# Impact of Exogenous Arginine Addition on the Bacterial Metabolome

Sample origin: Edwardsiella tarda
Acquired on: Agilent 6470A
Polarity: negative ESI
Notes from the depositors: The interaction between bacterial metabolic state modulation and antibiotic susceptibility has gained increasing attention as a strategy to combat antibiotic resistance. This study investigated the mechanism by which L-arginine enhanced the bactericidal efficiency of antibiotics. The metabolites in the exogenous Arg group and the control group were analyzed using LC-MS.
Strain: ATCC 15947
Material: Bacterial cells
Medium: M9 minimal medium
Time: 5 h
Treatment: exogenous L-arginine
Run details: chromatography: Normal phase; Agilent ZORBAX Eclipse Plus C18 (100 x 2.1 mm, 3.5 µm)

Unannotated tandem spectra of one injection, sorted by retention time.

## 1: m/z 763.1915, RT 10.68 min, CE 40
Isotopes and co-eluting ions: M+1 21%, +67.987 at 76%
# Mass	Relative
112.9843	66
167.0104	12
248.9608	11
255.2330	100
401.1528	11
423.2543	15
491.2412	38
694.3614	15

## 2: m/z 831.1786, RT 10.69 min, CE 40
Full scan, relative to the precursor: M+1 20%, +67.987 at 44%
# Mass	Relative
112.9843	95
158.1199	19
167.0108	32
220.8925	19
248.9600	32
255.2334	100
423.2523	23
491.2409	60
602.7667	18
694.2341	26

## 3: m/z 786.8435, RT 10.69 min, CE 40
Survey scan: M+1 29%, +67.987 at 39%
# Mass	Relative
61.9169	8
83.0047	9
109.0658	8
146.9602	30
174.9551	100
217.7645	39
242.9428	27
310.9297	14
378.9169	34
575.3129	12

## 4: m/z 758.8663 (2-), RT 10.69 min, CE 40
# Mass	Relative
112.9843	100
152.9947	9
180.9724	17
219.5936	45
235.9137	8
248.9597	40
316.9484	17
384.9348	12
520.9100	10
700.4612	7

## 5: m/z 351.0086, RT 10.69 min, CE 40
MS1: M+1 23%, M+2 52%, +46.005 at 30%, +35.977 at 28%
# Mass	Relative
93.8566	62
224.8584	98
282.0608	68
282.2514	100
290.9850	85
330.9931	76

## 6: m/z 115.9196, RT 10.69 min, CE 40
# Mass	Relative
99.9246	27
100.9244	2
115.9197	100

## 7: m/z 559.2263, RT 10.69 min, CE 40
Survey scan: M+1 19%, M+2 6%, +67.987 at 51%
# Mass	Relative
78.9577	9
110.9839	7
112.9845	6
167.0106	12
255.2327	100
255.2637	4
423.2510	52
491.2373	28

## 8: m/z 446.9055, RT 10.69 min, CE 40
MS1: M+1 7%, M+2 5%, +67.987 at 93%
# Mass	Relative
146.9601	53
174.9552	100
218.1920	34
242.9430	40
310.9298	6

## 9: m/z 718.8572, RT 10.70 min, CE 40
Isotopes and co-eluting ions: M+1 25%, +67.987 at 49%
# Mass	Relative
106.1186	6
146.9600	32
174.9553	100
242.9437	24
310.9320	22
378.9195	24
379.8350	6
606.3619	7
612.9958	6
693.8420	9

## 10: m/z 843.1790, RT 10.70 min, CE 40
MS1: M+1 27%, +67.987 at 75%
# Mass	Relative
78.9580	19
112.9843	92
180.9730	19
195.8006	16
224.8462	29
224.8698	24
267.2333	100
377.4410	18
435.2594	25
503.2427	49

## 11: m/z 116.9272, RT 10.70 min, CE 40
# Mass	Relative
99.9246	20
100.9247	6
116.9277	100

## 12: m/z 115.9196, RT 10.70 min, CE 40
# Mass	Relative
99.9246	27
100.9246	1
115.9197	100

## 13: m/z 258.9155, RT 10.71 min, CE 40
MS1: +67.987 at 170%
# Mass	Relative
77.0044	20
102.9476	85
146.9375	59
154.9916	77
159.1258	20
174.9977	49
190.9915	41
192.9896	26
218.9957	64
219.0229	100

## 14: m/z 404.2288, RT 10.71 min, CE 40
# Mass	Relative
78.9578	24
116.9195	33
131.9433	38
152.9953	25
218.9997	34
223.0546	22
223.0760	17
267.2320	18
268.2363	100
404.2296	34

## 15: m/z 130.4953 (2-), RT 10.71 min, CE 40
# Mass	Relative
100.9324	35
115.9195	100

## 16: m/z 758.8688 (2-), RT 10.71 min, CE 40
# Mass	Relative
112.9843	100
180.9726	17
248.9602	36
303.4577	8
316.9488	21
384.9375	9
452.9226	15
537.5697	7
588.9063	8
693.9957	9

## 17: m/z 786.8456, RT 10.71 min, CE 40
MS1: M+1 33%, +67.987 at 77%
# Mass	Relative
112.9847	16
146.9604	45
174.9554	100
177.9761	10
224.8682	11
242.9431	21
310.9301	13
378.9191	31
480.0309	10
491.8211	11

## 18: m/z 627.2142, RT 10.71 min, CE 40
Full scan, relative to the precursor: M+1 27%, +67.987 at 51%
# Mass	Relative
78.9580	15
110.9840	11
112.9842	18
167.0112	11
217.8370	18
217.8635	63
250.0592	6
255.2329	100
423.2498	54
491.2377	29

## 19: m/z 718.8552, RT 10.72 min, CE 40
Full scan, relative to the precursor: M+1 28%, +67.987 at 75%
# Mass	Relative
86.9127	8
112.9839	8
120.0692	6
146.9602	35
154.0114	6
174.9551	100
188.9348	6
242.9417	25
310.9307	28
378.9179	31

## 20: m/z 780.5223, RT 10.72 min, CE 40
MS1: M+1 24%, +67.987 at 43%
# Mass	Relative
62.0427	16
86.8797	14
99.9246	88
112.9844	40
116.9276	35
183.7800	18
254.8754	16
283.2653	100
780.5253	52

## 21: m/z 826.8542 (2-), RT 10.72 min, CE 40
# Mass	Relative
180.9727	51
224.8578	21
248.9599	100
316.9465	82
384.9342	38
452.9198	34
520.9118	36
554.5382	20
588.8964	25
656.8855	24

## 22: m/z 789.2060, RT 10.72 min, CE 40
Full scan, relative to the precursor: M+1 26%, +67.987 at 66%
# Mass	Relative
112.9845	81
146.9602	10
174.9563	13
180.9155	10
180.9723	12
238.1567	9
281.2483	100
449.2680	36
517.2565	36
732.4625	11

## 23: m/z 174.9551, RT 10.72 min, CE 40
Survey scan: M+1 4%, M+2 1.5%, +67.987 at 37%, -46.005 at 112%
# Mass	Relative
118.9652	35
146.9603	100
160.9760	6
174.9553	14

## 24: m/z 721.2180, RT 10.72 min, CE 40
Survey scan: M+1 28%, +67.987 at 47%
# Mass	Relative
112.9846	45
119.0266	5
170.9872	6
174.9551	9
281.2483	100
414.0833	6
449.2697	23
471.3669	6
517.2545	46
693.8120	7

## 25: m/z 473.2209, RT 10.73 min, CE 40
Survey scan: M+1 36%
# Mass	Relative
71.0403	7
99.9244	100
100.9322	13
115.9196	23
116.9274	82
205.1596	16
207.2118	8

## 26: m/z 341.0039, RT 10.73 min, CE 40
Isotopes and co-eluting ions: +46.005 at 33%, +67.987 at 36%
# Mass	Relative
88.8820	65
110.1310	73
116.9934	79
166.9908	74
204.9016	81
216.9897	100
236.9943	98
320.9922	70

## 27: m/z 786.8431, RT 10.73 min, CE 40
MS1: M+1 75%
# Mass	Relative
146.9601	38
174.9553	100
224.8436	9
224.8656	12
242.9437	19
310.9309	16
378.9171	14
727.0275	9
754.7253	9

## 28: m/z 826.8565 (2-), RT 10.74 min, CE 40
# Mass	Relative
180.9718	34
248.9597	100
303.4391	31
316.9480	58
384.9349	23
520.9118	23
588.8986	34
656.8912	22
724.8770	24
1502.0706	22

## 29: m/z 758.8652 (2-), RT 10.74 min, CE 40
# Mass	Relative
112.9843	100
180.9722	18
248.9593	42
303.4428	11
316.9463	18
384.9344	11
452.9211	15
520.9099	11
588.8955	11
695.4873	8

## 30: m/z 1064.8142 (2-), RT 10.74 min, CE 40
# Mass	Relative
180.9725	39
224.8489	11
248.9601	100
316.9471	41
384.9362	30
452.9228	40
520.9106	67
588.8989	41
656.8835	21
724.8777	12

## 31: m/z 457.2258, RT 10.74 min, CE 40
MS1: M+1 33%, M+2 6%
# Mass	Relative
99.9242	6
100.9324	17
115.9195	100
116.9272	6
172.9538	10
457.2261	16

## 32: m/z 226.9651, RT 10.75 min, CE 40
# Mass	Relative
70.9977	7
86.9926	17
92.9944	10
102.9877	17
114.9874	18
130.9824	99
142.9918	21
158.9776	100
162.9980	16
178.9921	8

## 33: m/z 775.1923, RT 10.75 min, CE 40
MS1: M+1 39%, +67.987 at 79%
# Mass	Relative
78.9580	17
91.0930	14
112.9846	62
148.0408	14
179.8109	15
205.1593	21
220.0360	73
267.2328	100
354.0664	14
503.2431	43

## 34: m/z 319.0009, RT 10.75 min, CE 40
# Mass	Relative
112.9844	100
114.9887	80
186.0965	11
194.9856	12
220.0176	20
224.8477	17
278.9853	22
285.7947	11
287.9771	10
298.9920	18

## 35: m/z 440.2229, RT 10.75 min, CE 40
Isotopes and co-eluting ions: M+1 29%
# Mass	Relative
99.9246	94
115.9193	17
116.9274	7
155.9513	32
220.1030	12
220.1291	11
283.2646	12
297.8850	4
440.2233	100

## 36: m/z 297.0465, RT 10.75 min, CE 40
# Mass	Relative
92.9267	63
149.0087	45
160.9762	37
218.2000	67
218.2268	55
228.9889	21
256.9836	21
264.9852	31
276.9897	28
297.0473	100

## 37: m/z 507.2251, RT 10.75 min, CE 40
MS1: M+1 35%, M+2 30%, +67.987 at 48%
# Mass	Relative
78.9577	11
110.9836	6
112.9844	7
218.2102	47
218.2369	15
258.8234	7
281.2484	100
391.1870	7
449.2697	23
507.2235	37

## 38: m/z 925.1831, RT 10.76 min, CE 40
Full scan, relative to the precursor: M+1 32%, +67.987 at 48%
# Mass	Relative
112.9842	100
174.9556	13
180.9725	15
248.9597	24
279.3124	12
281.2488	80
472.1607	12
504.7697	11
517.2560	41
694.1843	15

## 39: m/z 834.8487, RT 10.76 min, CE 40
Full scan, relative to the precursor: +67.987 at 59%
# Mass	Relative
81.0717	18
112.9845	100
132.9839	18
154.9730	18
222.9616	27
233.0158	19
290.9489	36
426.9242	47
542.4271	18
743.5259	21

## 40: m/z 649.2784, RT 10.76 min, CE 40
# Mass	Relative
78.9578	100
104.9525	48
112.9843	24
152.9947	61
171.0052	32
240.9306	14
267.2344	12
308.9181	11
421.2373	16
649.2762	16

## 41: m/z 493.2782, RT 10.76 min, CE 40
# Mass	Relative
78.9579	39
152.9953	29
218.2754	27
227.2023	19
228.2058	24
267.2331	100
268.2364	42
296.2686	25
425.2563	19
493.2817	19

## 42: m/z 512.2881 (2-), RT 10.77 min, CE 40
# Mass	Relative
78.9579	16
102.9555	42
104.9528	52
152.9947	31
218.2897	37
218.3160	83
238.9315	17
240.9276	17
267.2323	100
512.2832	26

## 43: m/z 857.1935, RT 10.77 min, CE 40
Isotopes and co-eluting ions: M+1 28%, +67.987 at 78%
# Mass	Relative
72.8990	8
112.9843	94
174.9554	10
180.9723	17
224.8486	12
248.9597	24
281.2480	100
517.2574	44
649.2871	10

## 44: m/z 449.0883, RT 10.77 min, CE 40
# Mass	Relative
281.2487	100

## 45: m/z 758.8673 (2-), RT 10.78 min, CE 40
# Mass	Relative
112.9842	100
180.9722	15
224.8539	12
248.9599	34
316.9476	24
327.6780	8
384.9357	22
452.9236	9
520.9100	9
1458.2628	9

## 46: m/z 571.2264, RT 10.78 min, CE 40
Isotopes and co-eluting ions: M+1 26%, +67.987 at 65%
# Mass	Relative
78.9579	7
110.9843	6
112.9845	6
167.0109	11
267.2328	100
268.2376	5
435.2512	52
503.2389	26

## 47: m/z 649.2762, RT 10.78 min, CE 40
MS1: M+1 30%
# Mass	Relative
78.9578	100
104.9526	50
112.9845	26
152.9945	76
171.0052	44
219.0060	18
219.0326	62
267.2340	16
308.9170	22
649.2774	24

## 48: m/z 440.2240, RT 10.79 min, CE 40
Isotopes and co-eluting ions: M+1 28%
# Mass	Relative
99.9247	100
115.9191	15
155.9506	48
185.1537	10
266.8675	11
275.7499	10
377.8425	11
440.2221	70

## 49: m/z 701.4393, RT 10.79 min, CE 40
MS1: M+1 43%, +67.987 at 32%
# Mass	Relative
78.9578	10
110.9835	6
115.9566	5
224.8431	6
224.8651	7
227.2013	100
255.2324	34
462.4344	6
605.1596	5
633.4507	27

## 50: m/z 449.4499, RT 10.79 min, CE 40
# Mass	Relative
281.2488	100
282.2515	6

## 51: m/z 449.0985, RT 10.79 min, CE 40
# Mass	Relative
281.2486	100

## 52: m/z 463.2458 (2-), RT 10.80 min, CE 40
# Mass	Relative
78.9578	9
190.9276	4
196.0370	8
219.9892	7
220.0161	6
227.2011	30
267.2329	100
295.2640	6
395.2212	15

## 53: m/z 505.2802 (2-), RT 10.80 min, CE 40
# Mass	Relative
78.9576	24
152.9945	37
164.9262	32
218.2287	29
253.2169	58
267.2335	100
268.2356	38
269.2382	45
437.2588	61
505.2823	28

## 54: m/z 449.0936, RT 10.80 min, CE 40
# Mass	Relative
281.2487	100

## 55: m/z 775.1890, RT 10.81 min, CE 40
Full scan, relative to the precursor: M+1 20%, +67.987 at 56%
# Mass	Relative
112.9843	50
167.0104	19
267.2326	100
282.8982	14
359.2670	15
435.2550	25
503.2436	17

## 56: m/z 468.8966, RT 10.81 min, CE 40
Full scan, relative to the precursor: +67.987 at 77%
# Mass	Relative
112.9844	100
131.7008	15
199.0357	16
214.9892	18
220.5649	37
220.5917	77
243.6663	17

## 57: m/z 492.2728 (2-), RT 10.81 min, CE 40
# Mass	Relative
78.9577	27
152.9946	39
218.3790	32
227.2012	72
255.2330	10
256.2361	35
267.2326	100
295.2638	49
424.2511	41
492.2674	62

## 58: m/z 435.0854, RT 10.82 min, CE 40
# Mass	Relative
78.9578	7
110.9840	6
167.0105	7
267.2331	100

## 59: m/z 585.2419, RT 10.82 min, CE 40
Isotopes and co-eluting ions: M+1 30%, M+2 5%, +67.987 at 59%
# Mass	Relative
78.9577	5
219.2727	11
281.2483	100
449.2661	42
517.2542	18

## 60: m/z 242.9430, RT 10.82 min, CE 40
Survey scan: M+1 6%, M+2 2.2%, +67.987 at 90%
# Mass	Relative
118.9651	16
146.9601	72
174.9552	100
218.2063	15
